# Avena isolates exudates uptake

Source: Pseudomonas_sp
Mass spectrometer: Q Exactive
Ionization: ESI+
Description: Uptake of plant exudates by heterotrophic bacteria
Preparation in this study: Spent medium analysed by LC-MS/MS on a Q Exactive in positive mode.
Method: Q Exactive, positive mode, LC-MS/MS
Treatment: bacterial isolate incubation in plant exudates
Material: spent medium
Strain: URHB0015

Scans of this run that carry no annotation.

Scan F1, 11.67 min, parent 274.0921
strong (>30%): 97.0292 130.0504 238.0715
medium (5-30%): 84.0452 142.0501 226.0715 256.0829 274.0927
weak (<5%): 125.8583 127.0397 131.0543 192.0653

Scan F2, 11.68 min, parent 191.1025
strong (>30%): 62.0611 174.0765
medium (5-30%): 84.0453 128.0714 130.0504 149.0239 150.0276 173.0928 181.0363 191.1033
weak (<5%): 52.8968 62.9832 68.9202

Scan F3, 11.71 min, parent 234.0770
strong (>30%): 144.9934 234.0779
medium (5-30%): 112.0741
weak (<5%): 88.0223 194.1796 212.8291

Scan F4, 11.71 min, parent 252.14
strong (>30%): 98.9849 104.1077
medium (5-30%): 61.9644 69.0347 70.9391 103.0696 132.1024

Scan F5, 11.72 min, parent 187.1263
strong (>30%): 88.0224 187.1268
medium (5-30%): 83.0865
weak (<5%): 104.9931 128.0711

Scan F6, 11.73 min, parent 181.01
strong (>30%): 98.9761 116.9866 134.9971
medium (5-30%): 62.9826 104.9930 120.9876 153.0076 162.9980 181.0096
weak (<5%): 81.8821 83.0152 140.0017 158.0140

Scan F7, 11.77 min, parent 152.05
strong (>30%): 152.0477
medium (5-30%): 58.0662 59.0741
weak (<5%): 89.0607 107.0857

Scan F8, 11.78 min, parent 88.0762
strong (>30%): 70.0661 88.0765
medium (5-30%): 72.0817
weak (<5%): 72.0454

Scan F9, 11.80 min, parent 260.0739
strong (>30%): 260.0751
medium (5-30%): 94.9059 111.0354 112.0376 121.8332 140.8444 257.8396

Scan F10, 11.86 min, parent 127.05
strong (>30%): 127.0508
medium (5-30%): 81.0457 109.0767
weak (<5%): 83.0499

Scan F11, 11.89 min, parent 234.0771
strong (>30%): 144.9935 234.0777
medium (5-30%): 112.0742
weak (<5%): 88.0768 89.9878 140.0907 157.9384

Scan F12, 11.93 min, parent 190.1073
strong (>30%): 130.0868 190.1078
medium (5-30%): 62.0610 84.0452 87.0448 104.0714 112.0761 128.0712 149.0238 174.0764
weak (<5%): 130.0506 150.0273 154.0868 173.0968

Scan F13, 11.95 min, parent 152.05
strong (>30%): 152.0477
medium (5-30%): 58.0662 59.0740
weak (<5%): 80.0473 101.9966

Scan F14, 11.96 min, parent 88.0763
strong (>30%): 70.0661 88.0766
medium (5-30%): 72.0453 72.0818
weak (<5%): 68.0505

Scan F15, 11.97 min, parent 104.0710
strong (>30%): 87.0449
medium (5-30%): 58.0662 69.0344 86.0609 104.0711
weak (<5%): 60.0819 62.0082 88.0766

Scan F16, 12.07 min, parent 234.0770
strong (>30%): 144.9935 234.0775
medium (5-30%): 112.0740
weak (<5%): 122.0913

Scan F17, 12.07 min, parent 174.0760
strong (>30%): 114.0555 128.0711 174.0762
medium (5-30%): 98.9850
weak (<5%): 56.9884 82.0660 123.9587 127.8855 129.0752

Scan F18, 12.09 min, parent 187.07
strong (>30%): 88.0224 187.0719
medium (5-30%): 83.0865 104.9929
weak (<5%): 105.0485 111.8925 151.0505

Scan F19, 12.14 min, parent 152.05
strong (>30%): 59.0740 152.0475
medium (5-30%): 58.0663
weak (<5%): 70.0850 128.9142 134.0609 138.0205

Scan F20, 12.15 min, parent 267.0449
strong (>30%): 267.0458
medium (5-30%): 136.0622 209.0406
weak (<5%): 98.9845 146.1358 153.9858

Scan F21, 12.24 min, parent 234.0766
strong (>30%): 144.9934 234.0775
medium (5-30%): 50.8337 54.3949 54.8502 59.3992 69.7903 82.1374 86.5160 112.0740 142.7316 153.7197

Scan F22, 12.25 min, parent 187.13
strong (>30%): 88.0223 187.1270
medium (5-30%): 83.0863
weak (<5%): 59.9915 104.9931 105.0489 108.0646 122.8814 142.0687 155.8513

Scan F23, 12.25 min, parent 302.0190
strong (>30%): 112.1001
medium (5-30%): 70.0660 71.9303 72.9380 90.9485 99.9488 114.9357 116.9518 132.9459 157.0063 174.0094 229.9990 302.0201
weak (<5%): 58.0662 58.8918 89.9405 97.0769 99.0921 101.9641 130.9367 130.9668 146.0423 243.0067 245.1546 265.3286

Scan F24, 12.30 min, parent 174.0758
strong (>30%): 114.0555 128.0710
medium (5-30%): 86.0609 98.9849 158.0820 174.0762
weak (<5%): 112.0764 114.9357 115.0590

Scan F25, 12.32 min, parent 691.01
strong (>30%): 346.0100 603.0325 647.0210 691.0120
medium (5-30%): 113.1079 141.1023 160.0608 185.0921 203.1031 302.0195 303.0246 347.0168 541.0300 573.0248 585.0202 604.0308 648.0238
weak (<5%): 98.0606 112.1001 114.9353 127.9243 133.9416 157.0967 159.1126 247.0914 263.1059 475.0678 485.9851 589.6569 591.0295

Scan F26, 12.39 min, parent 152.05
strong (>30%): 152.0476
medium (5-30%): 58.0661 59.0740
weak (<5%): 90.9695 123.0812

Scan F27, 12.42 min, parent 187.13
strong (>30%): 88.0224 187.1270
medium (5-30%): 83.0865
weak (<5%): 81.8900 85.0295 113.0395 142.0690

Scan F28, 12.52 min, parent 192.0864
strong (>30%): 88.0401 132.0660 146.0818 192.0872
medium (5-30%): 75.9111 114.0554

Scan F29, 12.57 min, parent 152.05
strong (>30%): 152.0478
medium (5-30%): 58.0662 59.0740
weak (<5%): 73.0473 89.0605

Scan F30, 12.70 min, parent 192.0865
strong (>30%): 132.0662 146.0817 192.0874
medium (5-30%): 88.0401 98.0619 106.0662 128.0712
weak (<5%): 55.0136 122.1064

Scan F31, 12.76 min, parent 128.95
strong (>30%): 52.9739 55.0554 56.0505 62.9828 112.0761

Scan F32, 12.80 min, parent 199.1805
strong (>30%): 74.0974 199.1812
medium (5-30%): 69.0710 100.0765 111.1176 175.9859
weak (<5%): 63.0462 72.0454 83.0865 92.9683 96.9001 155.0416 157.9752

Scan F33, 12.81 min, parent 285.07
strong (>30%): 285.0710
medium (5-30%): 99.0118 257.0748

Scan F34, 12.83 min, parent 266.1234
strong (>30%): 248.1137
medium (5-30%): 87.0446 98.0607 116.0712 182.0820 194.0827 230.1026 241.9878 249.1156 266.1245
weak (<5%): 180.8859 263.9959

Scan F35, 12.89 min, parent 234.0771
strong (>30%): 144.9935 234.0780
medium (5-30%): 112.0739 212.8380
weak (<5%): 150.0251

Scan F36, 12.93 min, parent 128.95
strong (>30%): 128.9537
medium (5-30%): 55.0552 62.9829 112.0765

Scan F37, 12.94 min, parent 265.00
strong (>30%): 248.1134
medium (5-30%): 86.0609 230.1036 241.9876 265.0037
weak (<5%): 85.9779 98.0607 104.0715 116.0715 128.0696 130.0504 181.9850 182.0815 194.0820 223.9776 237.2064 256.0043

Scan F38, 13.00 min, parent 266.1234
strong (>30%): 248.1135
medium (5-30%): 86.0608 98.0607 104.0713 116.0712 182.0817 230.1028 249.1169 266.1243
weak (<5%): 87.0450 97.0292 128.0713 194.0821 212.0925 241.9884

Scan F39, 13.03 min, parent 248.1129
strong (>30%): 230.1028 248.1133
medium (5-30%): 86.0609 87.0450 98.0607 104.0711 116.0711 182.0816
weak (<5%): 97.0291 99.8739 109.0854 116.0228 127.0390 160.0734 181.8420 194.0816 212.0922

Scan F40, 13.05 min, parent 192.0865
strong (>30%): 132.0659 192.0866
medium (5-30%): 65.0375 76.1041 88.0402 146.0816 174.0766
